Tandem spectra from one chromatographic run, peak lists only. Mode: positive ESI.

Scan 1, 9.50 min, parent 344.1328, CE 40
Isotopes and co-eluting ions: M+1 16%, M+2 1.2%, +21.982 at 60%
++++ (>60%):
182.0812 326.1221
+++ (25-60%):
95.0494 133.8383 165.0544 179.0249

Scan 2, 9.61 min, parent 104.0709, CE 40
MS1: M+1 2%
++++ (>60%):
101.4227

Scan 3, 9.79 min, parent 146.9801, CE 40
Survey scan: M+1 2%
++++ (>60%):
64.9281 123.9641
+++ (25-60%):
56.5493 64.1063 78.2673 100.5357 111.1832 133.8457

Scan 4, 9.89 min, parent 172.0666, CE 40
++++ (>60%):
77.0280
+++ (25-60%):
60.0573 78.0369
++ (5-25%):
107.0658 154.0433 172.0671
+ (<5%):
54.9370 72.0448 163.0433

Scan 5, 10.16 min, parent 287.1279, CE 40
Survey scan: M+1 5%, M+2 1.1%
++++ (>60%):
125.0759
+++ (25-60%):
167.0863 218.2685 287.1276
++ (5-25%):
78.0681 149.0758 186.9356 214.0252

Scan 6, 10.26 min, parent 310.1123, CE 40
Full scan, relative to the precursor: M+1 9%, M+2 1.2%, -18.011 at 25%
++++ (>60%):
220.8557
+++ (25-60%):
103.0759 214.1816 274.0909
++ (5-25%):
163.0955

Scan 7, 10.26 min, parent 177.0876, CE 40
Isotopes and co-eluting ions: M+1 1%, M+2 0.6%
++++ (>60%):
101.0680
+++ (25-60%):
66.7509 67.3731 118.4002 137.6938 177.0878

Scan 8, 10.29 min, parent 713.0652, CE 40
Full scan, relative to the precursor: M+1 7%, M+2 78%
++++ (>60%):
340.0441 709.2531
+++ (25-60%):
56.5461 189.9163

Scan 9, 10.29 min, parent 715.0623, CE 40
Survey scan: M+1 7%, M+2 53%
++++ (>60%):
179.0399 186.9459 338.0505 340.0471 448.0523 461.6503 709.3024
+++ (25-60%):
76.9024 342.0481 393.0466 521.6613 528.1364

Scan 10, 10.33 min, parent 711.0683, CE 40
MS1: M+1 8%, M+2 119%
++++ (>60%):
177.0436 338.0498
+++ (25-60%):
179.0399 279.2596 285.0456 336.0531 340.0489 444.0556 604.6603 692.6606
++ (5-25%):
173.0801 183.9574 258.8388 634.1183

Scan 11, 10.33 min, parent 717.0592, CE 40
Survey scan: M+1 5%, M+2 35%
++++ (>60%):
100.9617 133.8432 226.1997 311.2200 353.4153 358.6962 404.0439 628.3351 709.8373

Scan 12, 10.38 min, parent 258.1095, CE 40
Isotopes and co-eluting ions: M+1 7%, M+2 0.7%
++++ (>60%):
104.1073
+++ (25-60%):
258.1100
++ (5-25%):
60.0815 71.0736 86.0972 98.9848 124.9997 133.8473 220.7626 252.0565

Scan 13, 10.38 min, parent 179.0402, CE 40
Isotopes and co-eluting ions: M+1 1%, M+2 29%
++++ (>60%):
52.0121 74.7216 74.9920 115.4097 123.4683 133.8474 168.3867

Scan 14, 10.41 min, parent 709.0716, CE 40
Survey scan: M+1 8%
++++ (>60%):
220.8640
+++ (25-60%):
186.9426 336.0532 338.0508 439.4099 442.0593 444.0565 628.3111 676.7852

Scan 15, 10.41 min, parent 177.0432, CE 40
++++ (>60%):
101.0681
+++ (25-60%):
65.3002 84.7475 100.5297

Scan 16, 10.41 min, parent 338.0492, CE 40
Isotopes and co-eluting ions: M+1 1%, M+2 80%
++++ (>60%):
218.1207 218.1467
+++ (25-60%):
56.5298 57.7912 74.6190 115.4058

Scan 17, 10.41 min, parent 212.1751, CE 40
++++ (>60%):
212.1749
+++ (25-60%):
88.0764
++ (5-25%):
83.0938 186.9399 203.0097

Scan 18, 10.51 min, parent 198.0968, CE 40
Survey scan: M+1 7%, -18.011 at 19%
++++ (>60%):
53.5404 54.7678 68.0874 78.2374 97.6784 111.4896 115.4070

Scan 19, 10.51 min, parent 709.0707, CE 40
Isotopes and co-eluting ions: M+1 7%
++++ (>60%):
177.0441 336.0534 338.0504
+++ (25-60%):
133.8449 163.1621 201.8278 279.2588 296.2661 344.7659 628.3186

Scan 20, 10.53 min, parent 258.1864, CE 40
++++ (>60%):
104.1071 220.7823
+++ (25-60%):
85.8835 186.9386
++ (5-25%):
62.8905

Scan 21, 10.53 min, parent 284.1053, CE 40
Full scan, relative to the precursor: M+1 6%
++++ (>60%):
284.1068
+++ (25-60%):
86.0968 218.1700
++ (5-25%):
124.9995 184.0735 196.7924 218.1445

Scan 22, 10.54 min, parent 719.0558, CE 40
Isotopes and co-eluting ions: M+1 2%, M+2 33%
++++ (>60%):
133.8498 276.7574 318.0565 503.1750 505.5952 709.3868
+++ (25-60%):
221.2198 279.2759

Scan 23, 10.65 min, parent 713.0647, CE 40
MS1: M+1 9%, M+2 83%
++++ (>60%):
218.1723 338.0496
+++ (25-60%):
177.0432 179.0409 285.0466 340.0454 393.0514 446.0515
++ (5-25%):
157.0833 287.0429 318.0613 391.0494 430.3149 439.1511 444.0574

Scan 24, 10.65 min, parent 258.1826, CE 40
++++ (>60%):
218.1589
++ (5-25%):
50.3701 52.8396 59.3448 60.0370 66.1959 104.1077 146.6224 233.4995

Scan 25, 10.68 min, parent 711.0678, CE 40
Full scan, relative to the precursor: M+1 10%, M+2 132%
++++ (>60%):
338.0496
+++ (25-60%):
177.0432 179.0408 218.1623 283.0513 285.0468 336.0530 340.0467 391.0537 444.0556 446.0526
++ (5-25%):
88.0642 117.0797 218.1888 226.1964 291.6952 389.0538 393.0470

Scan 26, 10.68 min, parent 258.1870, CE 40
++++ (>60%):
218.1845
+++ (25-60%):
104.1072
++ (5-25%):
81.9144 109.1044

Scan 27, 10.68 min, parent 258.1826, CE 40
++++ (>60%):
98.9843 104.1073 222.2678
+++ (25-60%):
60.0814 117.9295

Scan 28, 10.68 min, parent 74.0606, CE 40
++++ (>60%):
56.0502 74.0607
+++ (25-60%):
57.0342
++ (5-25%):
62.6585 64.4520

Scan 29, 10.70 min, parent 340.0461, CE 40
++++ (>60%):
56.9282 103.9985 244.1728 279.2479 318.8445 319.1805

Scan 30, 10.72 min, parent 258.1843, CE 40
++++ (>60%):
104.1071 217.1597 217.1861
++ (5-25%):
76.0254 87.8999 107.9840

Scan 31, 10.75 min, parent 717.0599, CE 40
++++ (>60%):
218.1755
++ (5-25%):
79.9269 157.0753 196.1859 343.6774 344.0448 488.0500 549.7654 635.1697

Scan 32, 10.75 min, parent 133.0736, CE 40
++++ (>60%):
91.0587
+++ (25-60%):
90.0556 91.0523
++ (5-25%):
133.0713

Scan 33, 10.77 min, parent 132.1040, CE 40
++++ (>60%):
90.0555
++ (5-25%):
55.9790 75.9940

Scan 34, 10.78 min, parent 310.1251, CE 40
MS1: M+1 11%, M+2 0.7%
++++ (>60%):
148.0732 220.8753
+++ (25-60%):
85.0421 131.0468 132.0502 157.0758 238.1532 275.1056 293.1190

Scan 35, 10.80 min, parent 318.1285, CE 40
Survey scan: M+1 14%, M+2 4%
++++ (>60%):
217.9478
+++ (25-60%):
95.0610 217.9222 226.1996
++ (5-25%):
279.2496

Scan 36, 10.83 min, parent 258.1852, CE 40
++++ (>60%):
104.1077 221.5495 221.5713
+++ (25-60%):
50.4476 51.9271 78.1341 84.2966 88.3563 88.8077 92.2622 100.5301 117.6745 186.4943 199.4327 248.9274

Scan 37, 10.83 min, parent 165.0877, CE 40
++++ (>60%):
118.0793
+++ (25-60%):
165.0878
++ (5-25%):
88.0603 89.0683 100.0559 102.0716
+ (<5%):
60.0570

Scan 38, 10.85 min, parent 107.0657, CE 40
++++ (>60%):
60.0572
++ (5-25%):
107.0659
+ (<5%):
56.5492 69.8126 100.5333

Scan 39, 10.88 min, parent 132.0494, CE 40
++++ (>60%):
90.0555
+ (<5%):
87.0561

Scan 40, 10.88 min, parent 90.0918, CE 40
++++ (>60%):
72.0814
+++ (25-60%):
90.0918
++ (5-25%):
70.0657

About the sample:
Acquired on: Thermo Q Exactive Orbitrap
Run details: material: DMEM with 10% fetal bovine serum; run type: medium control; chromatography: HILIC; SeQuant ZIC-pHILIC 5um polymer, 150x2.1mm; group: DON
Study: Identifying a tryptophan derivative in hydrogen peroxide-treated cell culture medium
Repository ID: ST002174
